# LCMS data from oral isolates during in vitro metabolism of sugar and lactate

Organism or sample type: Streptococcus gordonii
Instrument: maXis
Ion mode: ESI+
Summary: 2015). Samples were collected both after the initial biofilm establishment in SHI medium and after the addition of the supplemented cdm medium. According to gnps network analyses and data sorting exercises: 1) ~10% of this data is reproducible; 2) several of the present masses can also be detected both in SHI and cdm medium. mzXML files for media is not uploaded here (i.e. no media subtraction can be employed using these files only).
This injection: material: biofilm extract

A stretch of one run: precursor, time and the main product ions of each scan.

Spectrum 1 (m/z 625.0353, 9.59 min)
124.0796,18 146.0867,19 270.9798,24 287.1761,18 287.9524,24 330.0418,23 351.9572,25 353.9590,19 365.1358,21 393.9627,34 413.9750,33 447.2106,18 455.9911,21 477.9854,46 540.0036,112 541.0050,49 558.0130,49 596.3128,22 601.3422,18 622.0272,1000 623.0296,352 625.0327,63

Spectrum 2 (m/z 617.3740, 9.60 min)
221.1387,767 276.1573,718 289.1863,621 309.1630,748 315.8475,718 365.1334,728 377.2397,621 407.2213,718 408.2059,816 421.2480,660 455.9820,641 557.1684,680 563.4490,670 566.6513,738 575.3356,631 586.0060,738 595.3533,1000 595.6783,718 595.9095,621 595.9581,787 600.9777,680 615.6827,660

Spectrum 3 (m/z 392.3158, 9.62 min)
170.9285,109 188.8910,113 255.9057,93 264.2956,143 270.9699,116 309.9964,136 328.9218,98 337.9598,116 338.4173,163 345.0801,98 349.1254,109 349.1774,93 353.1755,98 354.7069,134 355.9374,98 366.1969,131 369.1123,127 369.9540,122 375.0897,107 384.9633,120 390.2922,125 392.3114,1000

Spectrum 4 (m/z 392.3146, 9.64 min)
162.9509,78 173.0636,105 198.9702,86 199.1162,104 214.9841,83 250.2481,78 258.9424,89 259.1065,85 267.0790,78 299.9869,99 327.8544,105 340.0045,105 346.1569,97 349.0065,190 349.1828,172 356.0689,97 356.9031,110 357.0046,102 357.9943,97 369.1966,142 377.2668,105 392.3130,1000

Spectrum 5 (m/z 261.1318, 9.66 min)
105.0377,64 131.9052,99 155.9789,61 160.9543,96 172.1119,73 173.8946,58 176.8967,80 177.9119,77 183.0641,79 198.1093,79 200.9233,60 202.9312,82 220.0502,61 224.9096,87 245.2299,67 247.0847,57 258.2831,99 259.2804,128 261.1304,1000

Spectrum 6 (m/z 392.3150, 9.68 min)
103.9899,65 136.0052,86 149.0200,120 167.0403,99 177.0477,91 189.0854,85 204.0839,86 229.8945,98 233.0648,73 236.1551,83 250.9224,71 269.0700,74 312.0780,99 315.8265,76 331.0225,71 332.0118,74 332.9117,79 343.9463,82 349.1777,71 353.9541,73 357.9907,85 392.3125,1000

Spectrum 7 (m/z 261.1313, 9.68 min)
107.9644,59 116.0706,65 129.0612,57 133.0988,70 136.0841,75 189.0608,54 195.9583,70 198.9647,37 203.1349,40 206.1076,66 207.1346,65 217.0346,55 220.9309,85 228.9721,50 239.0364,48 259.2802,172 261.1308,1000

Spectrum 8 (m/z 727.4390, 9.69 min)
124.0796,161 129.9854,147 133.0827,127 144.0779,152 178.1191,182 196.1101,122 247.2068,166 365.1319,230 366.1476,127 367.1346,115 386.2142,111 388.1925,189 388.2825,468 390.2847,136 439.8843,127 526.1624,150 655.1717,131 691.7869,111 718.4153,129 724.9421,138 725.5596,131 727.4362,1000

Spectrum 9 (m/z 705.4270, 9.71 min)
121.0655,94 135.0067,85 165.0911,90 184.0807,155 185.0785,74 239.0887,90 247.2005,74 265.1636,82 276.0818,81 309.1807,83 365.1367,1000 366.1349,247 371.1483,78 388.2750,111 471.2415,73 507.2980,90 522.9762,73 602.0275,100 642.9877,77 644.0114,205 702.9235,79 705.4198,707

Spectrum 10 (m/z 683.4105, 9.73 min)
124.0775,147 172.1120,117 221.1352,157 318.1830,124 339.1099,120 341.2077,230 342.2151,171 349.1703,134 362.2471,124 365.1377,486 367.1461,138 384.9403,117 422.8797,124 426.8877,124 471.9025,161 485.7775,115 621.0193,117 668.4116,136 680.9338,138 681.4252,127 681.4747,138 683.4088,1000

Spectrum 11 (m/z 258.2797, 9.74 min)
91.0568,223 131.0085,156 153.1287,238 154.9343,212 176.9391,249 178.8849,182 213.9583,242 215.1302,216 216.8734,204 217.9328,145 219.1155,201 233.0436,260 235.1111,290 245.1272,160 256.3010,1000 258.2781,788

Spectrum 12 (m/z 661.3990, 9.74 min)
172.1147,132 261.0059,101 341.2115,197 349.8215,98 350.2757,92 362.9141,881 363.9217,173 364.9076,179 365.1357,189 378.3348,92 380.9268,241 440.9829,94 478.2838,106 497.8262,116 542.1413,95 576.1193,98 617.1743,117 658.5077,98 658.8793,114 659.4222,103 659.8464,103 661.3958,1000

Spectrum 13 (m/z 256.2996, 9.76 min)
101.9482,108 111.0802,120 137.0051,122 141.0341,97 147.1085,53 163.9399,129 164.1540,110 168.9414,108 169.9829,131 173.1528,118 175.0014,82 194.9456,65 195.1402,84 213.0452,86 214.9200,103 215.9424,112 221.9676,110 233.0770,116 235.1019,95 237.1050,72 256.3020,1000

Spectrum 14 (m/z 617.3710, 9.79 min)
172.1149,280 178.1138,239 221.1350,230 295.2353,268 303.0004,213 319.1421,268 392.2451,218 441.7395,285 452.9403,268 455.9865,218 489.5526,226 536.7191,276 539.4752,230 540.0018,523 557.1667,226 558.2413,230 567.1639,259 584.3647,226 588.0654,293 614.8273,272 615.4288,239 617.3716,1000

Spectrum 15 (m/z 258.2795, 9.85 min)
131.1109,136 140.9134,156 149.0539,165 151.0472,159 182.9617,159 188.0195,179 196.9652,151 197.9076,91 199.1105,151 200.9285,125 210.9008,159 211.9889,224 217.0872,125 222.8964,156 226.9707,162 236.9423,105 236.9852,145 237.0342,145 237.1139,125 240.2686,276 256.2976,358 258.2772,1000

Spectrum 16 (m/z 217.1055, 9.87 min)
92.9024,55 125.9643,78 128.9798,82 135.9239,67 160.9819,78 163.9423,72 164.9861,93 170.0917,84 187.1445,111 204.9718,110 217.1031,1000

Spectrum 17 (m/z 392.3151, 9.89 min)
115.0329,89 189.9127,76 197.9272,88 236.9822,74 241.9312,88 265.2665,92 268.8741,79 269.9324,117 275.8931,85 302.0656,91 315.1759,71 332.8898,74 344.8362,80 349.1106,88 358.0093,83 358.9513,97 359.2908,74 360.1703,99 370.2680,92 372.8344,77 390.2983,245 392.3128,1000

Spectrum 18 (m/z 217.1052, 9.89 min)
91.0567,27 107.0090,59 128.9866,46 133.9266,53 158.9231,58 160.9871,48 177.0076,67 178.9673,95 186.1233,54 187.1391,48 194.9510,43 195.1373,74 196.9680,55 215.2263,53 217.1037,1000

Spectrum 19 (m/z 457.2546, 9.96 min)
108.0399,64 122.0528,61 136.0729,105 139.1413,87 150.0894,118 169.1095,80 178.1193,165 192.1324,103 193.1361,118 206.1506,61 221.1764,276 236.1612,141 261.2180,63 270.1418,69 272.1507,65 285.1374,458 286.1388,97 360.9867,64 362.9594,79 434.8065,78 448.4995,71 457.2531,1000

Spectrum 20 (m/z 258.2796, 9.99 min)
144.9223,142 167.9958,172 171.0326,131 188.9156,145 196.1254,113 197.0965,169 199.9961,183 201.1574,122 214.9169,169 215.0570,131 216.0154,128 238.1447,163 243.9164,134 245.9003,76 246.9094,102 255.1454,151 256.2592,87 256.2953,142 258.2780,1000

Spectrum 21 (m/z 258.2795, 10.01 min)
107.0852,203 126.9356,153 139.1142,185 145.8967,178 148.1360,214 161.1310,160 173.0793,174 188.9676,231 192.9139,292 192.9332,132 196.9177,167 197.0909,185 204.9234,157 215.1008,203 220.8479,110 229.8914,189 256.2592,135 256.3006,157 258.2784,1000

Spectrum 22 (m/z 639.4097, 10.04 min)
158.9557,42 185.0838,43 264.2633,44 300.8942,45 305.1519,41 310.8451,35 327.2261,130 328.1897,37 328.2342,55 334.2711,65 335.2652,40 336.9728,36 337.1051,43 339.2001,63 478.0137,58 514.2605,46 515.4030,38 553.2935,56 586.6616,52 588.5093,49 612.9118,38 639.4077,1000

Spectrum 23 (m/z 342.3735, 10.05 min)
156.1778,80 163.0746,63 165.0860,77 174.1865,65 200.9148,60 210.1847,76 230.2522,228 231.2453,82 252.9060,71 253.9484,70 268.1241,49 282.9123,84 297.2151,38 301.1394,60 306.2899,55 320.1347,99 323.9778,76 325.2184,67 328.2293,54 340.2004,71 340.3533,47 342.3727,1000

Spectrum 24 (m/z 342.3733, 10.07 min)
109.9545,91 121.1004,119 156.1728,180 174.1850,117 186.9105,103 196.8954,81 219.9941,127 230.2477,139 234.1080,139 234.8303,83 238.9163,101 264.1598,93 267.9351,99 298.9159,127 301.1400,97 301.3535,99 322.3391,97 323.2331,99 324.3611,111 339.2233,79 340.3533,91 342.3727,1000

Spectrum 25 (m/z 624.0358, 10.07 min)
289.9458,32 290.9279,32 291.9331,18 292.9203,23 314.9428,24 331.9533,28 349.9680,20 351.9589,31 393.9693,70 394.9673,19 413.9763,41 415.9688,19 455.9873,39 457.9775,23 475.9952,69 477.9906,38 478.9932,18 540.0067,101 540.9990,30 558.0145,87 559.0089,33 622.0282,1000

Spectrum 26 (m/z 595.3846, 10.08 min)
141.0481,31 142.0592,25 157.0769,26 199.0943,27 215.0833,25 229.1076,34 262.9450,25 322.8896,27 327.2284,27 347.1692,29 388.2780,30 482.8208,27 494.6782,28 502.7537,25 509.2691,62 531.9805,27 534.1723,29 570.6623,29 575.6365,31 579.4006,29 593.3473,27 595.3827,1000

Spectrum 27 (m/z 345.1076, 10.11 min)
171.9761,129 175.1908,71 185.0729,102 213.2048,98 215.1241,75 218.0883,125 223.0925,102 255.2407,109 257.2254,75 263.0030,62 281.9289,67 288.1854,80 303.1700,71 320.9756,65 326.3462,120 329.9911,91 331.2622,73 342.3682,176 343.1641,64 343.2258,184 343.3741,153 345.1044,1000

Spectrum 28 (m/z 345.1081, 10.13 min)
107.9684,64 121.1004,51 130.8831,51 156.1372,216 160.9214,53 161.1411,70 203.0786,50 203.2204,48 231.9388,44 252.9059,48 252.9376,48 257.1520,72 267.0984,48 312.2395,57 319.8747,51 325.9185,69 327.9697,51 333.2166,51 342.3755,47 343.1862,60 343.3742,78 345.1054,1000

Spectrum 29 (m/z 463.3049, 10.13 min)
111.0402,51 117.9996,57 125.0569,53 130.9992,55 216.0958,51 247.1503,42 253.9990,51 265.1180,46 284.9713,51 293.1017,52 298.9639,44 307.8242,77 319.1454,48 337.1706,138 377.1925,58 378.1912,58 401.2712,54 403.4589,44 422.2329,43 423.8047,48 431.7821,63 463.3033,1000

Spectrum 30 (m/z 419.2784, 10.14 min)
127.0321,52 149.0227,69 152.9414,62 171.0639,59 173.0348,59 177.9358,69 187.0574,45 222.9112,47 230.9487,49 251.1335,59 267.8926,74 268.9132,84 295.1975,48 301.2014,66 334.1691,76 334.9554,57 351.1624,74 394.1826,58 395.9191,59 402.3004,49 416.3808,50 419.2772,1000

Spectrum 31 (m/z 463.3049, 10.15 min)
111.0382,33 127.0412,39 128.0357,32 141.0529,30 147.9473,33 156.0709,43 171.0625,47 173.0742,33 215.0854,31 243.1184,33 324.3613,38 359.3740,31 377.1928,73 380.9677,41 382.6750,38 394.8668,39 414.9529,43 425.0803,36 425.1788,34 429.1522,31 460.3745,33 463.3011,1000

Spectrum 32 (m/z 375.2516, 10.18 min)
168.0372,114 172.1146,112 184.0726,110 193.9991,120 222.9441,81 224.0539,83 246.0254,88 249.1035,122 258.9169,84 312.3312,84 312.9118,114 315.2326,110 326.3392,92 330.8885,90 331.2181,108 331.9900,86 332.1133,84 337.0423,88 373.2036,120 373.2344,84 373.2998,126 375.2515,1000

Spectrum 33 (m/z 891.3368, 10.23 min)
58.9691,43 270.3160,522 271.3175,143 272.3189,124 286.9807,38 315.2255,49 415.9710,41 443.9844,39 479.0065,38 539.9932,38 618.9329,42 622.0269,1000 623.0289,116 624.0183,38 646.9350,46 772.8154,41 819.7146,44 834.7057,41 849.0670,43 855.6152,39 880.0806,48 888.5438,42

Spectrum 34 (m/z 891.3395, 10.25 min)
158.9658,100 206.9714,94 226.9498,78 270.3128,811 270.9734,77 271.3181,151 359.2155,100 456.8497,80 477.9574,78 540.0351,103 541.0111,82 560.6751,107 622.0284,1000 622.8357,82 623.0244,405 738.7802,80 800.4897,77 806.7717,93 807.2044,112 808.6469,89 824.0739,130 856.0928,84

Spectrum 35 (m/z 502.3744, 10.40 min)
102.0944,39 115.0351,40 138.0086,34 172.9983,38 173.0768,39 200.1997,519 201.2023,97 202.8150,36 214.8733,36 229.2342,38 334.9156,44 362.0501,34 362.9216,37 362.9633,37 397.1718,47 403.1674,34 407.8564,40 443.8167,37 451.2097,46 456.2034,35 500.3827,44 502.3728,1000

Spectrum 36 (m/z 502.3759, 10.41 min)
102.0909,47 121.0133,23 156.1732,20 157.1768,22 160.9922,22 182.1874,21 200.2006,803 201.2050,113 202.2051,20 204.0925,23 213.1468,18 219.0919,21 272.1081,19 326.2709,23 337.1885,23 415.1809,28 416.4380,22 418.2229,20 437.5291,26 456.2144,51 484.3548,30 502.3725,1000

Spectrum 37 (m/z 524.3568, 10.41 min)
173.0690,74 226.9768,98 249.8957,57 258.8913,101 327.2279,98 333.9366,65 353.1197,69 360.0610,78 370.9081,90 388.8745,70 389.8995,100 391.4376,134 422.3355,67 429.0615,95 435.1927,64 443.3305,87 464.1527,67 497.8484,62 521.3027,67 522.3074,129 522.5972,139 524.3542,1000

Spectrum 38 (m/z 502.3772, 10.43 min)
102.0907,38 121.0118,16 153.0024,13 156.1716,14 200.2007,774 200.9792,12 201.2021,107 202.2050,15 205.0887,10 309.0686,9 327.2529,9 409.2319,12 413.4337,9 450.8797,9 477.1612,10 484.3646,20 485.3824,18 494.8507,9 496.4768,9 498.4017,10 500.6050,9 502.3726,1000

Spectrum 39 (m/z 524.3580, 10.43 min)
160.9290,38 184.0833,33 200.1989,62 270.3250,39 288.9250,40 300.8769,31 327.2316,44 330.8920,36 404.8673,47 408.9542,40 425.2400,40 433.1770,35 440.2932,36 455.2854,32 461.8956,37 473.9972,45 485.9569,32 500.1554,39 521.0888,33 522.3071,32 522.5948,60 524.3536,1000

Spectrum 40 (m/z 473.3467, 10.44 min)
138.0506,107 184.9403,147 191.9990,189 200.9458,116 205.1514,113 210.9760,113 272.1408,101 277.9929,179 308.0093,120 327.2205,113 350.8903,118 369.1544,95 370.7660,97 380.7888,113 404.9194,120 405.2238,92 415.2568,139 427.3274,107 432.8084,118 453.2451,120 471.2611,130 473.3427,1000

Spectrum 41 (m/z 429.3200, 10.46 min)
128.0548,56 135.0020,74 145.9712,80 220.0738,82 226.9557,50 228.8666,103 228.8907,68 301.0046,73 331.0477,61 359.1436,56 360.9941,49 363.8964,68 371.1838,67 388.8271,106 389.2000,94 406.1818,71 406.2701,56 407.2093,91 426.3940,70 427.1999,47 427.3603,62 429.3155,1000

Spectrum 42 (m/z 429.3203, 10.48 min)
239.1747,100 249.0249,73 249.0877,98 255.2026,100 258.8271,81 267.8568,92 271.0584,104 293.0779,132 302.9448,79 303.1180,84 312.3275,108 322.2069,98 341.2055,102 351.1662,116 352.9961,96 354.9844,118 387.8819,96 410.0617,112 410.3277,84 411.3241,92 413.2921,83 429.3171,1000

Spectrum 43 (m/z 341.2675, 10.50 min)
133.0666,82 149.0920,133 150.9299,94 171.8927,86 194.9288,51 212.8970,113 212.9405,51 221.0374,78 233.0800,142 242.9260,133 256.0141,123 276.9521,68 282.2098,90 290.9525,115 293.1325,117 296.8996,119 299.1706,96 299.1947,70 317.0975,72 323.1938,96 339.1868,78 341.2642,1000

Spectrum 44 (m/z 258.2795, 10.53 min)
107.0873,326 158.1063,315 160.9215,249 163.1252,260 166.0207,354 172.0285,287 186.8942,343 188.8583,420 198.0898,260 204.9321,265 217.0200,210 222.9025,332 225.9765,298 229.0324,215 242.2131,304 252.9346,232 256.2696,260 258.2776,1000

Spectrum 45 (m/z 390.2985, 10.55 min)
138.9524,64 166.9914,65 184.0699,58 210.9731,58 253.8881,69 254.9341,79 299.1568,66 306.0426,87 313.9547,82 321.1397,58 323.1258,55 324.2071,54 330.2083,58 345.8978,60 353.9578,52 358.0056,52 359.8759,72 360.0042,72 371.2262,70 388.2915,70 388.3447,77 390.2979,1000

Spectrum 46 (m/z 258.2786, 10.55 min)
103.0745,772 115.9655,326 132.9358,587 139.8924,978 143.9537,804 161.1311,522 173.0898,565 185.1055,446 194.1488,467 197.9665,446 199.9681,554 230.9488,533 240.2595,457 256.2498,315 258.2787,1000

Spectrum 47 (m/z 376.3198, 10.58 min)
116.9341,84 149.0118,101 151.0375,78 158.9608,78 172.0728,110 188.9294,110 190.8931,75 198.9674,112 226.9198,116 242.8701,129 288.8380,146 297.1499,80 309.1946,106 311.2874,78 313.1089,90 313.1935,119 315.7981,127 320.1205,75 331.0333,103 343.2232,127 354.9170,84 376.3171,1000

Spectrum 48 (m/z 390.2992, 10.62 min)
162.0316,31 162.9830,24 177.9969,28 183.9537,30 184.9484,32 189.0935,27 234.8943,33 258.8879,24 261.9100,25 266.8773,30 271.0879,30 292.8088,27 297.9909,38 299.1946,31 301.0046,31 322.2676,24 344.1861,25 348.9953,27 351.0059,47 362.4400,25 371.7938,36 390.2966,1000

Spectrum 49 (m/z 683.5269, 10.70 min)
175.1461,80 288.9632,67 308.2289,127 322.2678,90 326.2373,78 328.2150,73 338.2373,1000 339.2420,164 344.2448,102 349.8697,71 356.2467,455 358.2492,90 374.2645,116 382.2268,80 384.1440,74 384.2391,538 385.2396,139 402.2547,185 614.3416,70 637.5184,201 638.5126,129 683.5230,946

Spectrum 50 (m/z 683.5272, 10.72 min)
302.0276,126 308.2379,271 322.2699,176 326.2432,291 338.2364,1000 339.2367,489 344.2454,361 356.2472,860 357.2476,214 374.2577,160 382.2155,186 384.2419,533 385.2484,242 386.2397,245 388.8665,120 402.2523,192 428.2825,118 621.5477,220 623.5330,124 637.5115,150 638.5157,236 683.5234,916

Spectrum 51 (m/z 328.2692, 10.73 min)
112.9188,497 113.0923,341 135.1269,400 171.0795,400 172.1145,519 174.9881,348 187.2262,393 206.0846,363 213.2107,363 220.9131,378 275.1730,341 282.2733,341 285.2806,437 286.3091,526 287.3185,467 301.1186,334 307.2275,378 309.2751,282 317.1435,319 320.2772,1000 325.2758,326 326.3032,393

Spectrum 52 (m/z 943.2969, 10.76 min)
210.9268,32 211.0309,40 270.9863,36 322.2708,1000 322.3081,52 323.2721,275 329.1349,44 364.9184,33 398.8867,38 522.3434,32 528.7994,43 628.7848,34 642.1800,38 644.0110,138 645.4573,36 647.1068,45 647.8714,34 647.9525,33 656.8177,38 738.7850,39 774.8855,51 782.7111,36

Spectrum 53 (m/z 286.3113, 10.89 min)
107.0481,71 109.1005,57 117.0654,64 133.1021,49 139.1072,59 163.1127,66 167.9211,55 173.1003,49 175.1066,54 175.1461,58 198.9534,68 210.9297,70 216.9202,59 218.1942,49 229.1919,58 231.8964,51 233.0677,75 241.9188,45 258.1168,46 262.9320,55 284.3260,121 286.3104,1000

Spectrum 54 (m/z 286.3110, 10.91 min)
111.1149,62 119.0874,64 122.1034,46 135.0784,54 135.1154,52 147.1132,44 171.1160,42 190.1294,41 211.0656,53 216.9173,47 228.1807,60 229.1889,42 245.1925,47 247.2161,43 251.0831,73 255.1359,59 259.2051,42 259.2372,58 269.2202,89 284.2852,53 284.3305,48 286.3092,1000

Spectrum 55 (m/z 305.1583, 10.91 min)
107.0873,98 134.0648,69 135.0067,93 139.1472,109 180.1087,98 190.9536,74 204.8864,91 223.1194,95 233.1893,90 238.8425,93 240.9664,67 266.9099,67 270.2301,97 274.1143,83 275.8800,88 280.8640,97 285.2133,72 286.0879,71 287.1290,71 287.2302,83 289.6808,83 305.1568,1000

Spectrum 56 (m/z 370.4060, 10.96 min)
148.0004,158 172.1118,118 182.9105,96 212.2294,125 223.8839,92 230.2445,103 297.1154,114 313.9509,101 319.9921,162 327.2324,134 328.9940,147 329.2441,189 331.0005,129 333.9326,138 339.9964,158 341.2274,114 349.8619,105 355.9560,101 357.0796,138 358.0058,143 368.4014,101 370.4064,1000

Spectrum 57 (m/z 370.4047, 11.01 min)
170.9260,77 186.9622,98 197.1077,96 202.2004,93 202.2202,109 220.9634,75 281.9657,78 282.2800,77 286.9469,111 288.0403,80 295.2044,121 324.3683,82 327.2357,201 329.2505,77 330.2491,94 331.2216,80 333.2784,84 349.0028,194 355.0744,100 358.0169,78 368.3328,91 370.4011,1000

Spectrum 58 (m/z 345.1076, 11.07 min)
116.0019,30 125.0058,45 133.0965,36 156.1383,406 165.0195,50 184.0726,48 190.1075,57 199.9146,66 226.2158,36 230.1933,45 264.2698,35 285.2235,57 287.2284,65 302.2594,43 304.8983,74 343.1900,47 343.2232,99 345.1039,1000

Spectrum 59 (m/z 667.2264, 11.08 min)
156.1371,266 157.1393,61 248.9841,52 262.8998,40 286.8627,47 307.0078,41 339.2124,60 345.1055,1000 345.3809,54 346.1100,243 347.0965,177 350.8457,46 366.8448,49 380.0592,50 444.1185,39 451.3702,42 457.3602,42 490.8039,42 518.8154,49 532.9128,42 537.8492,45 622.0674,44

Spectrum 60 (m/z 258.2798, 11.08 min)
128.9798,800 130.0807,929 130.9993,872 143.8749,772 146.9009,429 150.0120,800 169.0992,829 172.1198,629 179.0047,1000 198.9366,586 203.1836,600 209.2221,700 213.7894,715 214.9312,614 215.2001,643 256.2498,658
